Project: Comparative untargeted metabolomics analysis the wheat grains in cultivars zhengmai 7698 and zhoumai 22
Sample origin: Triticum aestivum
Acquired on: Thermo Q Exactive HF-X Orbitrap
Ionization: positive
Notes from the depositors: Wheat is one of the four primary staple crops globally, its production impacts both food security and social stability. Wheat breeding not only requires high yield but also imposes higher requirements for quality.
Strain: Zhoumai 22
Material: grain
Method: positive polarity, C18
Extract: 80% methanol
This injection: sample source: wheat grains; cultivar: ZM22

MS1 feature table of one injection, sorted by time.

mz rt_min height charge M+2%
659.339 5.60 1.3e7 1 -
615.169 5.60 1.2e7 1 -
189.128 5.60 1.2e7 - -
579.326 5.60 1.1e7 1 -
427.137 5.60 8.7e6 1 -
225.149 5.60 8.2e6 - -
737.230 5.60 6.5e6 1 -
765.237 5.60 6.0e6 1 -
681.216 5.60 4.6e6 - -
325.199 5.60 4.0e6 - -
123.117 5.60 3.7e6 - -
241.069 5.61 1.6e7 - -
239.089 5.61 7.7e6 - -
167.104 5.61 6.0e6 - -
119.049 5.61 5.7e6 - -
383.148 5.61 4.6e6 - -
601.190 5.61 4.6e6 - -
455.132 5.61 4.0e6 - -
643.344 5.62 2.5e7 1 -
361.147 5.62 1.2e7 1 -
621.195 5.62 8.9e6 1 -
204.063 5.62 7.0e6 - -
223.094 5.62 5.3e6 - -
665.207 5.62 5.1e6 - -
687.190 5.62 5.0e6 1 -
847.279 5.62 4.5e6 - -
651.206 5.62 4.5e6 - -
403.139 5.62 4.3e6 - -
136.076 5.62 3.9e6 - -
425.121 5.63 1.5e7 1 -
301.107 5.63 1.1e7 - -
245.115 5.63 6.4e6 - -
273.131 5.63 6.3e6 - -
385.128 5.63 5.1e6 - -
633.216 5.63 5.0e6 - -
607.216 5.63 4.3e6 - -
261.037 5.63 4.1e6 - -
719.217 5.63 4.1e6 - -
373.128 5.63 4.0e6 - -
291.243 5.63 3.9e6 - -
663.371 5.63 3.9e6 - -
439.315 5.64 1.8e7 1 -
233.081 5.64 1.7e7 1 -
179.071 5.64 1.1e7 - -
397.127 5.64 6.7e6 - -
353.137 5.64 6.3e6 - -
137.060 5.64 6.1e6 - -
175.076 5.64 5.0e6 - -
395.132 5.64 4.4e6 - -
135.081 5.64 3.9e6 - -
395.110 5.65 2.0e7 1 -
355.118 5.65 8.3e6 - -
197.079 5.65 8.2e6 - -
309.168 5.65 5.9e6 - -
219.066 5.65 5.5e6 - -
341.158 5.65 5.0e6 - -
325.107 5.65 4.9e6 - -
123.081 5.65 4.9e6 - -
391.259 5.66 2.1e7 1 -
559.359 5.66 1.4e7 1 -
373.249 5.66 1.3e7 1 -
647.326 5.66 1.1e7 1 -
581.342 5.66 1.0e7 1 -
343.137 5.66 1.0e7 - -
417.284 5.66 8.9e6 1 -
637.226 5.66 8.4e6 1 -
667.237 5.66 8.2e6 1 -
1244.815 5.66 7.7e6 2 -
509.164 5.66 5.5e6 - -
661.355 5.66 5.1e6 - -
1244.564 5.66 4.8e6 2 -
605.200 5.66 4.8e6 - -
457.242 5.66 4.3e6 - -
1005.337 5.66 4.2e6 1 -
649.189 5.66 3.9e6 - -
427.232 5.66 3.8e6 - -
411.200 5.67 2.6e7 1 -
645.360 5.67 2.2e7 1 -
441.153 5.67 1.6e7 1 -
429.174 5.67 1.4e7 1 -
393.117 5.67 1.1e7 - -
833.300 5.67 7.9e6 1 -
643.240 5.67 5.7e6 - -
619.178 5.67 5.1e6 1 -
375.264 5.68 1.9e7 1 -
455.310 5.68 1.3e7 1 -
357.254 5.68 1.1e7 1 -
289.069 5.68 9.7e6 - -
387.144 5.68 6.6e6 - -
515.155 5.68 5.2e6 - -
285.131 5.69 2.6e7 1 -
561.325 5.69 2.0e7 1 -
161.081 5.69 7.2e6 - -
221.115 5.69 6.1e6 - -
241.105 5.69 5.4e6 - -
615.242 5.69 4.9e6 - -
501.306 5.69 4.7e6 - -
359.131 5.70 1.6e7 1 -
389.142 5.70 1.1e7 1 -
665.222 5.70 1.1e7 1 -
453.173 5.70 8.6e6 1 -
129.055 5.70 7.5e6 - -
227.164 5.70 6.6e6 - -
245.139 5.70 5.8e6 - -
457.206 5.70 4.2e6 - -
497.200 5.71 2.8e7 1 -
451.279 5.71 2.5e7 1 -
269.136 5.71 1.1e7 - -
191.143 5.71 7.5e6 - -
209.154 5.71 7.2e6 - -
843.232 5.71 5.5e6 1 -
146.060 5.71 5.4e6 - -
523.179 5.71 4.2e6 - -
181.087 5.71 3.7e6 - -
481.206 5.71 3.7e6 - -
263.126 5.72 2.2e7 1 -
479.189 5.72 1.8e7 1 -
301.162 5.72 1.7e7 1 -
241.144 5.72 1.7e7 - -
275.092 5.72 1.0e7 - -
323.147 5.72 8.7e6 - -
635.211 5.72 7.1e6 1 -
443.226 5.72 6.6e6 - -
831.284 5.72 4.2e6 1 -
297.074 5.72 4.0e6 - -
391.317 5.72 3.8e6 - -
435.284 5.73 2.3e7 1 -
311.147 5.73 1.7e7 1 -
441.246 5.73 1.0e7 1 -
133.101 5.73 8.2e6 - -
137.096 5.73 4.9e6 - -
305.100 5.73 4.3e6 - -
427.195 5.73 3.7e6 - -
393.189 5.74 2.4e7 1 -
116.107 5.74 4.3e6 - -
240.157 5.75 7.3e6 - -
383.204 5.75 6.8e6 - -
163.076 5.76 2.1e7 1 -
307.188 5.76 7.1e6 - -
439.231 5.76 6.4e6 - -
241.068 5.76 5.7e6 - -
195.063 5.76 5.0e6 - -
307.152 5.76 5.0e6 - -
185.058 5.76 3.7e6 - -
961.420 5.77 2.7e7 2 -
955.675 5.77 1.9e7 2 -
941.419 5.77 1.4e7 2 -
960.920 5.77 1.1e7 - -
941.169 5.77 7.3e6 - -
946.664 5.77 6.8e6 - -
1280.891 5.77 6.1e6 3 -
966.665 5.77 5.9e6 2 -
218.212 5.77 5.0e6 - -
1263.553 5.77 4.1e6 - -
383.111 5.77 4.0e6 - -
955.925 5.78 2.3e7 2 -
961.170 5.78 2.1e7 2 -
947.165 5.78 1.8e7 2 -
941.670 5.78 1.6e7 2 -
946.915 5.78 1.4e7 2 -
1273.564 5.78 1.2e7 3 -
955.424 5.78 1.0e7 - -
233.115 5.78 9.1e6 - -
1254.557 5.78 7.5e6 3 -
573.289 5.78 5.0e6 - -
475.279 5.78 4.6e6 - -
952.661 5.78 3.9e6 2 -
1261.883 5.78 3.8e6 3 -
273.167 5.79 9.4e6 - -
321.131 5.79 8.1e6 - -
261.110 5.80 2.0e7 1 -
1263.220 5.80 5.9e6 - -
399.163 5.81 1.6e7 1 -
705.367 5.81 1.0e7 1 -
703.351 5.81 7.2e6 1 -
558.297 5.81 4.3e6 - -
330.131 5.81 3.8e6 - -
414.337 5.83 6.3e6 1 -
357.152 5.83 5.0e6 - -
667.236 5.83 4.8e6 1 -
207.099 5.83 3.9e6 - -
223.131 5.84 2.1e7 1 -
222.147 5.84 2.0e7 1 -
267.120 5.84 1.7e7 1 -
557.294 5.84 1.5e7 - -
557.166 5.84 1.5e7 1 -
217.144 5.84 1.3e7 - -
308.222 5.84 1.3e7 1 -
233.076 5.84 1.0e7 - -
621.336 5.84 6.7e6 1 -
259.086 5.84 6.2e6 - -
320.134 5.84 6.0e6 - -
645.310 5.84 5.1e6 - -
243.089 5.84 4.3e6 - -
161.096 5.84 4.2e6 - -
201.089 5.84 4.1e6 - -
265.070 5.84 4.1e6 - -
291.112 5.84 3.8e6 - -
367.209 5.85 2.6e7 1 -
342.116 5.85 2.0e7 1 -
191.104 5.85 6.4e6 - -
789.353 5.85 5.1e6 1 -
649.340 5.85 4.0e6 1 -
391.209 5.85 3.9e6 - -
235.131 5.86 1.3e7 - -
695.231 5.86 8.8e6 1 -
193.120 5.86 7.1e6 - -
379.296 5.86 6.3e6 1 -
217.081 5.86 4.0e6 - -
361.285 5.86 3.8e6 - -
195.099 5.87 1.6e7 - -
417.284 5.87 7.4e6 - -
175.097 5.87 5.0e6 - -
109.102 5.88 1.6e7 - -
365.194 5.88 1.2e7 1 -
793.383 5.89 1.0e7 1 -
267.157 5.89 8.1e6 - -
563.340 5.89 6.2e6 1 -
287.125 5.89 5.9e6 - -
251.162 5.89 5.9e6 - -
243.100 5.89 3.8e6 - -
291.120 5.89 3.8e6 - -
397.184 5.90 1.5e7 1 -
197.115 5.90 9.5e6 - -
665.221 5.90 5.1e6 1 -
213.110 5.90 4.6e6 - -
293.136 5.90 4.4e6 - -
471.163 5.91 1.2e7 1 -
238.142 5.91 1.0e7 - -
215.126 5.91 8.7e6 - -
195.066 5.92 7.5e6 - -
653.312 5.92 7.3e6 1 -
324.151 5.92 4.2e6 - -
326.194 5.92 4.0e6 - -
287.237 5.92 3.9e6 - -
301.105 5.93 2.2e7 1 -
411.236 5.93 1.9e7 1 -
791.368 5.93 7.3e6 - -
707.382 5.93 6.8e6 1 -
271.169 5.93 5.2e6 - -
359.269 5.94 2.9e7 1 -
254.173 5.94 1.4e7 1 -
223.094 5.94 9.2e6 - -
443.262 5.94 7.5e6 1 -
125.096 5.94 7.1e6 - -
163.061 5.94 6.5e6 - -
555.278 5.94 4.1e6 1 -
325.274 5.95 1.9e7 1 -
305.248 5.95 1.8e7 1 -
323.258 5.95 1.4e7 1 -
195.087 5.95 1.1e7 - -
189.038 5.95 6.2e6 - -
277.141 5.95 5.8e6 - -
371.047 5.95 5.3e6 - -
163.076 5.96 8.0e6 - -
185.057 5.96 7.8e6 - -
145.065 5.96 3.9e6 - -
423.235 5.97 1.2e7 - -
331.188 5.97 1.1e7 1 -
733.364 5.97 5.8e6 1 -
203.053 5.97 4.4e6 - -
237.110 5.98 1.3e7 - -
467.300 5.98 7.9e6 1 -
331.209 5.98 6.7e6 - -
451.305 5.98 5.5e6 1 -
299.110 5.98 5.4e6 - -
224.162 5.98 5.0e6 - -
469.316 5.98 4.2e6 - -
291.157 5.98 3.8e6 - -
565.296 5.98 3.7e6 - -
795.339 5.98 3.7e6 1 -
281.172 5.99 9.5e6 - -
421.220 5.99 9.2e6 - -
689.372 6.00 2.2e7 1 15
455.310 6.00 4.5e6 - -
541.298 6.01 2.0e7 1 -
457.268 6.01 6.4e6 1 -
461.178 6.01 4.8e6 - -
313.235 6.01 3.9e6 - -
687.356 6.02 2.4e7 1 -
347.231 6.02 1.7e7 1 -
136.022 6.02 5.8e6 - -
231.136 6.02 5.6e6 - -
477.210 6.02 4.7e6 1 -
303.232 6.02 4.3e6 - -
439.314 6.03 2.1e7 1 -
417.332 6.03 1.5e7 1 -
369.225 6.03 1.4e7 1 -
225.110 6.03 1.0e7 - -
191.104 6.03 9.0e6 - -
221.115 6.03 7.1e6 - -
377.230 6.04 1.3e7 1 -
557.332 6.04 1.1e7 1 -
637.317 6.04 9.5e6 1 -
365.231 6.04 4.2e6 - -
415.245 6.04 3.9e6 - -
307.263 6.05 1.4e7 - -
627.299 6.05 7.7e6 1 -
331.115 6.06 1.8e7 1 -
635.301 6.06 5.7e6 1 -
313.162 6.06 5.6e6 - -
207.136 6.06 5.3e6 - -
337.237 6.06 4.5e6 - -
325.105 6.07 1.7e7 1 -
393.189 6.07 5.9e6 - -
341.100 6.07 5.0e6 - -
369.131 6.07 4.7e6 - -
279.157 6.07 4.6e6 - -
291.268 6.08 1.5e7 1 -
374.230 6.08 4.4e6 - -
350.254 6.09 6.8e6 - -
363.178 6.10 2.5e7 1 -
347.147 6.10 1.5e7 1 -
289.253 6.10 1.2e7 1 -
352.246 6.10 1.0e7 1 -
315.120 6.10 6.5e6 - -
510.268 6.10 4.9e6 - -
396.272 6.10 4.5e6 - -
323.183 6.10 4.0e6 - -
429.217 6.11 2.8e7 1 -
252.157 6.11 2.4e7 1 -
757.362 6.11 1.8e7 1 26
195.099 6.11 1.2e7 - -
139.112 6.11 7.3e6 - -
459.284 6.11 4.7e6 1 -
212.165 6.11 3.8e6 - -
231.063 6.12 4.5e6 - -
281.234 6.12 4.0e6 - -
381.311 6.12 1.7e7 1 -
236.072 6.12 1.5e7 1 -
358.228 6.12 9.7e6 1 -
403.293 6.12 8.1e6 1 -
442.368 6.12 7.9e6 1 -
351.178 6.12 5.4e6 - -
214.090 6.12 4.9e6 - -
523.288 6.12 4.1e6 - -
347.183 6.13 2.0e7 - -
237.110 6.13 9.5e6 - -
214.180 6.13 5.4e6 - -
391.245 6.13 4.9e6 - -
339.120 6.14 2.2e7 1 -
439.100 6.14 4.1e6 - -
672.365 6.14 3.9e6 - -
419.204 6.15 6.0e6 - -
181.122 6.16 2.7e7 1 -
415.256 6.16 2.4e7 1 -
348.187 6.16 3.8e6 - -
246.243 6.17 1.3e7 1 -
671.361 6.17 1.2e7 - -
264.232 6.17 8.5e6 1 -
389.251 6.17 7.6e6 1 -
421.304 6.17 7.3e6 1 -
151.075 6.17 5.9e6 - -
238.178 6.17 5.3e6 - -
290.269 6.17 3.7e6 - -
399.261 6.18 2.3e7 1 -
399.322 6.18 5.8e6 1 -
135.117 6.18 4.0e6 - -
210.183 6.18 3.8e6 - -
235.131 6.19 1.3e7 1 -
525.101 6.19 7.5e6 1 -
195.138 6.19 4.3e6 - -
439.328 6.19 4.2e6 - -
257.112 6.19 3.8e6 - -
405.225 6.20 2.1e7 1 -
372.243 6.20 1.3e7 1 -
403.209 6.20 1.0e7 1 -
401.337 6.21 2.1e7 1 -
209.115 6.21 1.3e7 - -
155.107 6.21 4.4e6 - -
369.225 6.22 1.3e7 1 -
177.088 6.22 9.4e6 - -
373.197 6.22 7.2e6 1 -
339.253 6.22 4.4e6 - -
367.179 6.23 4.9e6 - -
239.125 6.24 2.6e7 1 -
270.146 6.24 9.7e6 1 -
321.167 6.24 5.2e6 - -
461.299 6.24 4.9e6 - -
558.248 6.24 4.6e6 1 -
526.222 6.24 4.3e6 - -
250.178 6.25 1.7e7 1 -
183.136 6.25 1.7e7 - -
437.216 6.25 1.5e7 1 -
539.282 6.25 5.3e6 1 -
419.239 6.25 3.8e6 - -
399.272 6.26 2.5e7 1 -
425.251 6.26 2.4e7 1 -
117.091 6.26 4.0e6 - -
325.274 6.27 2.0e7 1 -
445.247 6.27 6.1e6 1 -
255.157 6.28 8.1e6 - -
394.278 6.28 5.1e6 - -
323.258 6.30 1.6e7 1 -
279.232 6.30 7.7e6 1 -
192.138 6.30 5.0e6 - -
371.210 6.30 5.0e6 - -
214.120 6.30 4.3e6 - -
309.131 6.30 4.0e6 - -
297.242 6.30 3.9e6 - -
